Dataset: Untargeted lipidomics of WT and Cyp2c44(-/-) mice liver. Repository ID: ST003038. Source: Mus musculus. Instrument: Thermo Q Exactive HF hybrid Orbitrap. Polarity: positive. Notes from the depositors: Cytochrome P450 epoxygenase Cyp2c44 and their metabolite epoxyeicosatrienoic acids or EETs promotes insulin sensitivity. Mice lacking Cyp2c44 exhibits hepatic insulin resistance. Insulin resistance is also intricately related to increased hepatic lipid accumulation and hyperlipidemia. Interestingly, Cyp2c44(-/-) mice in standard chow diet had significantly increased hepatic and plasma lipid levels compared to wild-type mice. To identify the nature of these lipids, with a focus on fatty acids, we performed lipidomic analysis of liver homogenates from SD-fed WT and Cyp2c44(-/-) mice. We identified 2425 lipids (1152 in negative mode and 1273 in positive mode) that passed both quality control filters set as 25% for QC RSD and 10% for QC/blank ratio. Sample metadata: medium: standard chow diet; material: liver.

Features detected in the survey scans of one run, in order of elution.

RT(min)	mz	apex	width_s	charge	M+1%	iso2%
3.69	327.2896	1.1e6	9	-	-	-
3.69	291.2683	9.7e5	9	-	-	-
3.71	398.3263	2.3e6	10	1	25	-
3.71	402.3213	9.1e5	17	-	-	-
3.73	369.2272	2.5e6	10	1	20	-
3.73	313.1435	1.7e6	7	-	-	-
3.73	300.2899	1.4e6	7	-	-	-
3.73	309.2425	1.0e6	22	-	-	-
3.73	381.2999	9.9e5	12	-	-	-
3.73	388.3057	9.4e5	83	-	-	-
3.75	267.1721	4.9e6	11	1	14	-
3.76	203.1794	1.2e6	9	-	-	-
3.80	468.3083	4.8e6	7	1	25	8
3.80	343.2269	2.2e6	8	1	24	-
3.82	494.3237	4.7e6	8	1	27	6
3.82	279.2319	2.6e6	13	1	21	-
3.82	358.2586	1.1e6	7	-	-	-
3.82	360.2743	1.1e6	30	-	-	-
3.84	316.3211	4.4e6	10	1	20	-
3.84	434.2362	3.6e6	8	1	27	-
3.84	451.2618	1.6e6	7	1	26	-
3.87	327.2320	1.5e6	8	1	27	-
3.89	342.3001	5.4e6	10	1	23	-
3.89	314.3052	3.3e6	8	1	25	-
3.89	325.2736	2.0e6	19	1	21	-
3.89	304.2352	1.4e6	8	-	-	-
3.89	325.2373	1.3e6	9	-	-	-
3.91	295.2266	5.3e6	8	1	19	-
3.91	416.3367	1.5e6	19	-	-	-
3.91	277.2160	1.2e6	9	-	-	-
3.93	571.7077	2.0e6	6	-	-	-
3.95	370.2580	9.7e5	10	-	-	-
3.95	796.5421	9.4e5	4	-	-	-
3.96	606.2950	4.7e6	8	1	32	12
3.96	568.0913	1.9e6	4	3	93	-
3.98	752.5155	1.3e6	6	-	-	-
3.98	429.2770	1.0e6	7	-	-	-
4.00	708.4904	1.8e6	6	1	44	-
4.00	412.2515	1.7e6	7	1	33	-
4.00	302.2688	1.1e6	6	-	-	-
4.04	279.1589	7.9e6	8	1	18	-
4.04	664.4634	2.5e6	5	1	38	-
4.04	344.2793	2.2e6	9	1	21	-
4.04	299.2579	1.5e6	8	-	-	-
4.04	388.2513	1.4e6	6	-	-	-
4.04	384.3944	1.3e6	15	1	23	-
4.04	405.2779	1.1e6	5	-	-	-
4.06	360.3105	4.6e6	8	1	21	-
4.06	285.2211	2.8e6	9	1	22	-
4.06	364.3207	2.7e6	7	1	25	-
4.06	378.2483	1.7e6	7	1	18	-
4.06	203.2233	1.5e6	125	-	-	-
4.06	361.2218	1.2e6	7	-	-	-
4.06	258.2790	9.8e5	8	-	-	-
4.06	205.0857	9.6e5	7	-	-	-
4.06	261.2284	9.5e5	51	-	-	-
4.07	399.2501	3.2e6	6	-	-	-
4.07	620.4376	2.8e6	6	1	41	-
4.07	548.2734	2.5e6	8	1	30	-
4.09	385.2730	3.3e6	7	1	24	-
4.09	472.3416	3.2e6	7	1	34	14
4.09	416.2662	1.5e6	7	-	-	-
4.11	314.3050	5.4e6	8	1	19	-
4.11	576.4103	3.2e6	7	1	36	-
4.11	374.2896	2.0e6	13	1	23	-
4.11	354.2997	1.8e6	7	1	26	-
4.13	1069.6241	6.3e6	5	1	66	24
4.13	295.2265	4.2e6	8	1	24	-
4.13	554.3218	1.2e6	6	-	-	-
4.13	277.2159	9.3e5	8	-	-	-
4.15	566.3213	6.2e6	8	1	32	-
4.15	1087.6711	5.6e6	9	1	67	22
4.15	1093.6240	2.8e6	4	1	64	-
4.15	532.3837	2.5e6	7	1	32	-
4.15	582.2950	2.0e6	7	1	33	13
4.17	1111.6710	9.1e6	4	1	64	24
4.17	1135.6706	3.7e6	6	1	72	-
4.18	590.3209	7.5e6	6	1	32	9
4.18	488.3575	2.3e6	7	1	33	-
4.18	606.2949	2.2e6	6	1	40	-
4.18	325.2371	1.9e6	11	1	20	-
4.18	584.3699	9.5e5	7	1	37	-
4.20	337.2734	3.9e6	12	-	-	-
4.20	460.2925	2.5e6	7	1	25	-
4.20	316.3208	1.6e6	7	-	-	-
4.20	414.3209	1.1e6	32	1	24	-
4.20	342.2634	1.0e6	5	-	-	-
4.22	1063.6715	2.8e6	4	1	65	-
4.22	444.3310	1.6e6	7	1	31	-
4.22	400.3050	9.4e5	13	-	-	-
4.24	452.2763	4.1e6	8	1	25	-
4.24	558.2947	3.7e6	7	1	27	11
4.24	520.1224	1.7e6	7	-	-	-
4.24	862.5580	9.4e5	6	-	-	-
4.26	523.2901	1.8e6	7	-	-	-
4.28	1045.6253	9.2e6	5	1	58	18
4.28	1021.6257	4.5e6	4	1	59	18
4.28	504.3190	2.3e6	6	1	21	-
4.28	384.3466	1.5e6	7	1	24	-
4.28	520.5665	1.4e6	7	1	31	-
